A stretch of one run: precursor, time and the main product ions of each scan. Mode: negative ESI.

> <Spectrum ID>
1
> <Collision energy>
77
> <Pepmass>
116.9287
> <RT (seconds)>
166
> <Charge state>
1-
90.010 [4.3] 94.099 [3.6] 99.926 [40.2]
116.929 [100.0]

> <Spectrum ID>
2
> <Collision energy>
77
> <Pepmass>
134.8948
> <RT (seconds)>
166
41.015 [2.5] 41.999 [1.4] 64.007 [2.0]
65.015 [22.9] 66.010 [11.2] 68.025 [1.7]
92.026 [100.0] 133.016 [2.1] 134.895 [7.7]

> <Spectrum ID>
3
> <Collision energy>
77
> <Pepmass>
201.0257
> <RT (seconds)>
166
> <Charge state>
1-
48.108 [7.8] 59.014 [100.0] 81.376 [7.7]
138.979 [6.4]

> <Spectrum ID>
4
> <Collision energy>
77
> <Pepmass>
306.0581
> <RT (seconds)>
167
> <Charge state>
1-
61.988 [100.0] 66.366 [1.7] 73.932 [1.9]
95.107 [1.8] 158.565 [1.8] 161.677 [1.7]
195.384 [1.7] 229.473 [2.0] 272.386 [1.9]

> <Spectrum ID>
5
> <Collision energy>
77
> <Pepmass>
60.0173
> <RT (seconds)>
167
60.017 [100.0]

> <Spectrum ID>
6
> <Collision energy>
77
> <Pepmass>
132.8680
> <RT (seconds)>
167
65.015 [2.0] 66.009 [1.0] 110.629 [1.1]
132.868 [100.0]

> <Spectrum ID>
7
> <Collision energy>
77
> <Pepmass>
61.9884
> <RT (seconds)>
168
45.994 [6.7] 61.988 [100.0]

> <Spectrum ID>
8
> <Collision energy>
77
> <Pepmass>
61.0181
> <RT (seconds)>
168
61.018 [100.0]

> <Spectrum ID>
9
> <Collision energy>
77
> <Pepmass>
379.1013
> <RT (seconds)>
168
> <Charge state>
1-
77.101 [42.4] 135.032 [100.0] 160.163 [38.7]
181.891 [38.9]

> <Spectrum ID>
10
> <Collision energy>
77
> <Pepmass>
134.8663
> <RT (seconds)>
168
41.015 [1.7] 64.007 [2.2] 65.015 [21.3]
66.010 [10.2] 68.026 [1.3] 92.026 [100.0]
133.016 [1.6] 134.866 [26.7]

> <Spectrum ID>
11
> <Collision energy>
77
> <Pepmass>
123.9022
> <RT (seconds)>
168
41.015 [11.5] 46.056 [5.6] 123.902 [100.0]

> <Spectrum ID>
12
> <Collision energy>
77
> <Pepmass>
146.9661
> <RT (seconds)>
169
45.994 [3.8] 54.928 [3.6] 57.976 [3.2]
61.988 [100.0]

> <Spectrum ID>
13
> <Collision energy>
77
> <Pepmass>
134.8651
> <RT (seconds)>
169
41.015 [2.3] 41.998 [1.4] 64.007 [1.7]
65.015 [22.1] 65.999 [1.5] 66.010 [10.8]
68.026 [1.7] 92.026 [100.0] 133.016 [1.9]
134.866 [34.9]

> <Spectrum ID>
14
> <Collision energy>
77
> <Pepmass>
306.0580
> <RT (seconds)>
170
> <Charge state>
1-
61.988 [100.0] 66.683 [3.1] 67.832 [2.5]
76.065 [2.4] 161.972 [2.7]

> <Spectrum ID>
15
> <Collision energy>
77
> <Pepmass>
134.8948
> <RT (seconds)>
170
41.015 [2.3] 41.999 [1.1] 64.007 [2.2]
65.015 [23.0] 66.010 [10.6] 92.026 [100.0]
99.926 [1.0] 107.037 [1.1] 133.016 [2.2]
134.894 [10.0]

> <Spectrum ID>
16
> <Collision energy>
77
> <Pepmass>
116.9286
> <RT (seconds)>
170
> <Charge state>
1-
46.987 [3.1] 62.500 [2.9] 65.586 [2.9]
99.926 [37.7] 116.929 [100.0]

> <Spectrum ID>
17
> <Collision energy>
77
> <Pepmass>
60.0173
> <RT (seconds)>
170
60.017 [100.0]

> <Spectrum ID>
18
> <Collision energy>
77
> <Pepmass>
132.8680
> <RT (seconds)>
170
65.015 [2.1] 91.030 [1.2] 106.041 [1.7]
106.996 [1.1] 132.868 [100.0]

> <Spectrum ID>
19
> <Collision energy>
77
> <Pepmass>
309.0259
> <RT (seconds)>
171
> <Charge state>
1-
65.015 [11.1] 92.026 [28.8] 135.031 [100.0]
241.108 [7.3]

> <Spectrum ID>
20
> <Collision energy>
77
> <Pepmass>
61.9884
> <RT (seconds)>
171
45.994 [6.7] 61.988 [100.0]

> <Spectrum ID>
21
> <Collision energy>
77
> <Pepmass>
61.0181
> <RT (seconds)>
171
61.018 [100.0]

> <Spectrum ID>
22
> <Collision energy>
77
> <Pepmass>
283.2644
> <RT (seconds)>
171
68.456 [6.9] 283.264 [100.0]

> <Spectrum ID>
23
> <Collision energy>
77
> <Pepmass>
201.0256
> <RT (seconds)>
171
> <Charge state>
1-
50.799 [8.0] 53.557 [8.2] 59.014 [100.0]
70.240 [8.6] 85.654 [9.2] 123.888 [9.2]
150.276 [7.6] 155.127 [7.9] 174.606 [7.8]

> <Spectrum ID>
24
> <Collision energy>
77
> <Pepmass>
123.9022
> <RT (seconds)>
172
41.015 [12.4] 82.042 [12.7] 123.902 [100.0]

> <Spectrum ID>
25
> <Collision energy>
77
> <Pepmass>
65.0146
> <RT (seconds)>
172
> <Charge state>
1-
64.007 [3.1] 64.599 [1.7] 65.015 [100.0]
65.428 [2.0]

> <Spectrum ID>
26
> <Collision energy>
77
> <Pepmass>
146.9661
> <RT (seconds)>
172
45.994 [4.5] 61.716 [1.5] 61.988 [100.0]
79.917 [1.8] 83.719 [1.6] 102.263 [1.8]
105.670 [1.7] 107.565 [1.7]

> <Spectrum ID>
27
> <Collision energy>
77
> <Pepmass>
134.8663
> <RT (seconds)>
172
41.015 [2.1] 41.999 [1.2] 64.007 [1.7]
65.015 [22.6] 65.999 [1.5] 66.010 [10.3]
68.025 [1.6] 92.026 [100.0] 99.926 [3.0]
133.016 [1.9] 134.866 [76.2]

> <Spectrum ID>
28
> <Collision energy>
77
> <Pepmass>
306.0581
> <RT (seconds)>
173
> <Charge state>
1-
61.988 [100.0] 70.445 [6.8]

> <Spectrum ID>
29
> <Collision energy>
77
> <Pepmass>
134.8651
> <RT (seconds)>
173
41.014 [2.6] 41.999 [1.2] 64.007 [1.5]
65.015 [22.8] 66.010 [8.7] 92.026 [100.0]
99.926 [2.4] 106.028 [1.0] 133.016 [1.7]
134.866 [81.4]

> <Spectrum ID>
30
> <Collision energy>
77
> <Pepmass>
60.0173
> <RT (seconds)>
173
60.017 [100.0]

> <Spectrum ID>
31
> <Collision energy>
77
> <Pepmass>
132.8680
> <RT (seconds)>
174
61.234 [1.1] 65.014 [0.9] 73.845 [1.1]
93.650 [1.1] 132.868 [100.0]

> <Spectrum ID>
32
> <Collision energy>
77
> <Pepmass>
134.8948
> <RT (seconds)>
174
40.030 [1.1] 41.015 [2.5] 64.007 [2.2]
65.015 [24.8] 66.010 [11.3] 68.026 [2.6]
92.025 [100.0] 99.926 [4.7] 133.015 [1.4]
134.894 [25.4]

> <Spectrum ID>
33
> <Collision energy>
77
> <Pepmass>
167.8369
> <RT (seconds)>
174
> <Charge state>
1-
57.415 [6.0] 58.763 [6.1] 64.493 [6.8]
84.703 [6.2] 103.769 [6.0] 131.237 [6.2]
132.868 [100.0] 167.838 [14.4]

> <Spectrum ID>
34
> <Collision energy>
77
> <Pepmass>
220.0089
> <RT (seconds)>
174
61.989 [61.9] 120.700 [16.1] 135.031 [100.0]

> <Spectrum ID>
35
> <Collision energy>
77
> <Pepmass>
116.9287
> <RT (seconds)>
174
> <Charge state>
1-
63.660 [3.4] 71.119 [3.6] 99.926 [34.1]
116.929 [100.0]

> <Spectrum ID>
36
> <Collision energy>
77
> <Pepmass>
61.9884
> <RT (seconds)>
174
45.994 [6.9] 61.988 [100.0]

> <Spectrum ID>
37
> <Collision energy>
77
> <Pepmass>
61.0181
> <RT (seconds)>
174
61.018 [100.0]

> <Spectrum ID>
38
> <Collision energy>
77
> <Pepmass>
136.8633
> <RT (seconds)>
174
50.927 [2.4] 59.014 [4.3] 95.134 [2.8]
136.863 [100.0]

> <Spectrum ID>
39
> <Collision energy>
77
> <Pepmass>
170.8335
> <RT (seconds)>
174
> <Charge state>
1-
49.801 [33.5] 54.666 [29.3] 55.657 [30.1]
170.833 [100.0]

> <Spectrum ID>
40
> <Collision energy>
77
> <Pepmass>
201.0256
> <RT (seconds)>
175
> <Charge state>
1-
57.162 [6.4] 57.986 [6.9] 59.014 [100.0]
59.953 [8.3] 88.128 [7.2] 94.473 [10.2]
126.599 [7.0] 188.624 [7.4]

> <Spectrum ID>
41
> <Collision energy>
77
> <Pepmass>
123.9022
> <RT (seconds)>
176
41.015 [23.8] 82.030 [9.2] 82.041 [14.0]
123.902 [100.0]

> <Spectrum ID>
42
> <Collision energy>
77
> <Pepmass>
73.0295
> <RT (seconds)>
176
64.607 [2.9] 73.030 [100.0]

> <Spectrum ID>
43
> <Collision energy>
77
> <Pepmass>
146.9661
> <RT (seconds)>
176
41.695 [1.7] 42.471 [2.0] 45.994 [4.0]
50.541 [1.6] 51.701 [1.7] 52.946 [1.6]
53.525 [1.5] 55.182 [1.8] 59.552 [1.6]
61.988 [100.0] 69.844 [1.8] 99.495 [1.8]
142.641 [1.9]

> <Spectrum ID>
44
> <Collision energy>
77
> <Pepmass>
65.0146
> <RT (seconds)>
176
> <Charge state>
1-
47.421 [1.7] 65.015 [100.0]

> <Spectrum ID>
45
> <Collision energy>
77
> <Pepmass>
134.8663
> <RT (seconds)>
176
56.947 [0.9] 65.015 [4.5] 66.010 [1.7]
92.025 [19.3] 99.926 [3.0] 134.866 [100.0]

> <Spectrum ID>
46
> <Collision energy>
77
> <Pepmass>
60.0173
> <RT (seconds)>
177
60.017 [100.0]

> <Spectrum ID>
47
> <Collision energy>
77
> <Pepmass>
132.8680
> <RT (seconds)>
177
43.204 [1.0] 65.015 [2.0] 69.561 [1.1]
77.157 [1.1] 94.488 [1.2] 132.868 [100.0]

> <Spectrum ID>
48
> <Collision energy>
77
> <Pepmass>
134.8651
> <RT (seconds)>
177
65.015 [4.3] 66.010 [2.1] 86.031 [1.1]
92.026 [14.9] 99.926 [2.7] 122.892 [1.2]
134.866 [100.0]

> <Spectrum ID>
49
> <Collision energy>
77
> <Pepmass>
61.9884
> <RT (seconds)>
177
45.994 [6.9] 61.988 [100.0]

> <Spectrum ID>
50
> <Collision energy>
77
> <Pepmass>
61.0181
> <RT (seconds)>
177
61.018 [100.0]

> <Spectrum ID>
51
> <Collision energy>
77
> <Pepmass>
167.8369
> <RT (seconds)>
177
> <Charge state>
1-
41.891 [2.7] 49.272 [2.5] 58.828 [2.5]
64.074 [2.4] 89.733 [2.7] 100.350 [2.4]
132.868 [100.0] 133.262 [2.6] 167.837 [11.2]

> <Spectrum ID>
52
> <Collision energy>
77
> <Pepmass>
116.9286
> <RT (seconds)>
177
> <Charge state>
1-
45.551 [4.0] 48.150 [3.5] 59.964 [4.4]
99.926 [35.5] 116.929 [100.0]

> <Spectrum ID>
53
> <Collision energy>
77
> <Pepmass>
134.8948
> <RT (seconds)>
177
65.015 [9.3] 92.026 [45.3] 99.926 [10.8]
134.894 [100.0]

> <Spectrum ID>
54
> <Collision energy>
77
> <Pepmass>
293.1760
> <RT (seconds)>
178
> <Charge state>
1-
71.014 [5.3] 154.854 [2.2] 192.116 [7.2]
193.160 [2.9] 214.914 [3.5] 218.093 [2.4]
220.147 [45.5] 221.155 [100.0] 236.106 [68.6]
274.882 [10.5] 293.179 [5.5]

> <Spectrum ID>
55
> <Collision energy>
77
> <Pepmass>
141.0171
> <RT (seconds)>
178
40.581 [1.1] 42.782 [1.3] 46.491 [1.4]
54.982 [1.5] 59.014 [100.0] 98.915 [1.2]

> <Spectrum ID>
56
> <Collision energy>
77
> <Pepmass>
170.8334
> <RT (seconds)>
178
44.816 [15.3] 46.483 [15.5] 49.901 [12.6]
79.718 [12.8] 101.573 [13.2] 170.834 [100.0]

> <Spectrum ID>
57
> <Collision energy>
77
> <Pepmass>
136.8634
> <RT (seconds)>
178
53.066 [2.4] 59.014 [4.1] 65.079 [2.5]
136.863 [100.0]

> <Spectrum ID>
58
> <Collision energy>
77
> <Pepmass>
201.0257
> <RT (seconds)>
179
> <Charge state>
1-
45.671 [9.4] 47.950 [8.8] 49.855 [8.4]
54.912 [9.4] 55.533 [7.8] 59.014 [100.0]
65.472 [8.3] 72.307 [8.5] 77.787 [8.9]
98.521 [7.7] 111.745 [9.3] 120.751 [8.7]

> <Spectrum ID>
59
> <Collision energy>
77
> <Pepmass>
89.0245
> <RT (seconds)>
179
43.019 [50.3] 44.835 [17.7] 45.773 [20.5]
63.557 [18.8] 79.646 [18.1] 84.226 [19.0]
85.677 [18.2] 89.025 [100.0]

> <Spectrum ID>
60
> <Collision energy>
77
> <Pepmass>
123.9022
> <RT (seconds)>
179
41.015 [21.1] 82.041 [17.8] 83.977 [9.9]
123.903 [100.0]

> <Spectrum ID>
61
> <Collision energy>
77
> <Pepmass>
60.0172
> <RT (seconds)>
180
60.017 [100.0]

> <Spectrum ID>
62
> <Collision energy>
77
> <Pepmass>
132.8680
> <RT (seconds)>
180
65.014 [1.1] 132.868 [100.0]

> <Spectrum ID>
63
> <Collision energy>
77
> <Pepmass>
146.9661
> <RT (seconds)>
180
43.066 [1.5] 44.049 [1.5] 45.994 [4.5]
61.988 [100.0] 73.098 [1.5] 140.122 [1.3]

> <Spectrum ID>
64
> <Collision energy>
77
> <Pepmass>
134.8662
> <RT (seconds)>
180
65.015 [1.5] 92.026 [3.6] 99.926 [1.4]
134.866 [100.0]

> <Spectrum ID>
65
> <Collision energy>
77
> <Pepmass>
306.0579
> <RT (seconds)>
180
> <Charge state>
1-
54.218 [72.0] 61.989 [100.0] 127.393 [66.8]
130.416 [67.5]

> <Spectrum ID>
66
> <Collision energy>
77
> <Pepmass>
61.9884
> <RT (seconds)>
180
45.994 [7.0] 61.988 [100.0]

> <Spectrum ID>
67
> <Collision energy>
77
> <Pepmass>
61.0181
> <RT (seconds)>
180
61.018 [100.0]

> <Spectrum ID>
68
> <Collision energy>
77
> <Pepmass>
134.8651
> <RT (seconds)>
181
55.058 [1.1] 65.015 [2.1] 92.026 [3.7]
99.926 [3.9] 134.866 [100.0]

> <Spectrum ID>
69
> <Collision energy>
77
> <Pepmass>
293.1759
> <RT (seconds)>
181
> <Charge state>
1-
71.014 [4.9] 74.932 [2.6] 96.961 [3.0]
192.116 [7.1] 193.160 [5.7] 220.147 [54.1]
221.155 [100.0] 221.182 [4.9] 236.105 [58.0]
236.134 [4.6] 274.882 [9.3] 293.179 [3.1]

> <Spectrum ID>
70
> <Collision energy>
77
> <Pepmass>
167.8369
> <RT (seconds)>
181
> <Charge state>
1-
40.622 [2.8] 51.963 [2.2] 64.754 [2.5]
132.868 [100.0] 167.837 [14.6]

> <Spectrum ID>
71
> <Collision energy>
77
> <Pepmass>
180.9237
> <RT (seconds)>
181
72.037 [9.1] 83.025 [100.0] 135.841 [9.2]
180.924 [22.2]

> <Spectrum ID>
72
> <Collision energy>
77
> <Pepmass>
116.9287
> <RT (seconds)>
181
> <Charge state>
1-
47.406 [2.9] 47.533 [2.6] 54.216 [2.5]
55.782 [2.8] 71.618 [2.6] 74.504 [2.7]
99.926 [37.3] 116.929 [100.0]

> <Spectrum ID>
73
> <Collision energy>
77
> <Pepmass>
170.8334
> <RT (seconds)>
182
170.834 [100.0] 171.069 [20.1] 171.103 [16.4]
171.140 [33.6]

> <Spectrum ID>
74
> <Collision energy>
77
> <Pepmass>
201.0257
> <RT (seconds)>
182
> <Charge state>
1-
56.652 [7.1] 59.014 [100.0] 65.228 [7.3]
82.259 [7.8] 84.122 [7.0] 94.262 [8.7]
107.975 [6.9] 117.681 [9.5] 157.036 [8.9]
175.411 [7.6]

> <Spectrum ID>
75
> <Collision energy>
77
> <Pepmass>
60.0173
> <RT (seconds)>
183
60.017 [100.0]

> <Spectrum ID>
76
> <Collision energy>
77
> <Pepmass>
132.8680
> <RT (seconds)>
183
76.215 [1.1] 79.905 [1.1] 96.200 [1.0]
132.868 [100.0]

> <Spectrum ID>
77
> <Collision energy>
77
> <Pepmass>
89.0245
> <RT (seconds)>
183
41.587 [14.0] 42.789 [14.2] 43.019 [34.5]
46.827 [15.8] 62.310 [15.3] 89.025 [100.0]

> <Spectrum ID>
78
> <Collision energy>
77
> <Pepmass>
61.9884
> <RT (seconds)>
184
45.994 [6.0] 61.988 [100.0]

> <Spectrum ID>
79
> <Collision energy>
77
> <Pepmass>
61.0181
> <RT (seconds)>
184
61.018 [100.0]

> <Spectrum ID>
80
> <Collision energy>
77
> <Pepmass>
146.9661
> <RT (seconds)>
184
45.994 [4.6] 52.083 [1.6] 61.988 [100.0]
104.059 [1.4]

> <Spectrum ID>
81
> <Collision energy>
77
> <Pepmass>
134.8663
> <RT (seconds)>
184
82.997 [1.0] 92.025 [2.4] 99.926 [2.9]
134.866 [100.0]

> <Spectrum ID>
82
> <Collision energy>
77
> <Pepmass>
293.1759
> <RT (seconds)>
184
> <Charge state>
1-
59.072 [2.9] 71.014 [3.3] 192.117 [7.7]
193.160 [4.8] 220.147 [44.1] 221.155 [100.0]
236.105 [53.5] 274.882 [7.1]

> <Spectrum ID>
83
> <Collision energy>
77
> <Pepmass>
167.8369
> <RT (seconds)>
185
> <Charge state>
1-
49.681 [3.5] 106.341 [3.6] 108.417 [3.3]
132.868 [100.0] 149.869 [3.6] 167.837 [13.6]

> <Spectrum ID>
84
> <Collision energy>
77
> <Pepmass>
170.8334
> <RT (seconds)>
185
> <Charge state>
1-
170.833 [100.0] 171.069 [33.6] 171.103 [22.5]
171.140 [68.6]

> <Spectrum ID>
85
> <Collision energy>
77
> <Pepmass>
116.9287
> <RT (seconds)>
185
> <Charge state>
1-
84.982 [4.2] 99.926 [36.3] 116.929 [100.0]

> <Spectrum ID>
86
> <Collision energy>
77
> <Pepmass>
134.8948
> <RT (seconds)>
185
60.011 [4.4] 92.025 [9.3] 99.926 [11.1]
134.894 [100.0]

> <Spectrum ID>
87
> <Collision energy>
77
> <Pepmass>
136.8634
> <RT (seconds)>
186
78.879 [3.3] 83.014 [3.7] 136.863 [100.0]

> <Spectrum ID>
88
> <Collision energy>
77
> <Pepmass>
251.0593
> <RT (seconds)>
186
50.794 [100.0] 53.645 [81.4] 55.418 [82.9]
66.834 [93.8] 216.951 [97.3] 219.397 [85.5]

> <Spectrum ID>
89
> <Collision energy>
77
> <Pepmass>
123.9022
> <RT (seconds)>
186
41.015 [21.0] 48.949 [6.2] 82.030 [11.3]
82.042 [20.6] 121.880 [6.8] 123.902 [100.0]

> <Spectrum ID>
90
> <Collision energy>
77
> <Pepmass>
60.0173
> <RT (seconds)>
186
60.017 [100.0]

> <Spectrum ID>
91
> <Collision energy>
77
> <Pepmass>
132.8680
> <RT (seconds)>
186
56.008 [1.0] 65.015 [2.3] 132.868 [100.0]

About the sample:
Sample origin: Escherichia coli
MS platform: Thermo Orbitrap Exploris 240
Material: bacterial cell pellet
Time: 2 h
Treatment: untreated growth control
Strain: clinical isolate
Sample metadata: sample source: E coli bacteria medium supernatant
Study: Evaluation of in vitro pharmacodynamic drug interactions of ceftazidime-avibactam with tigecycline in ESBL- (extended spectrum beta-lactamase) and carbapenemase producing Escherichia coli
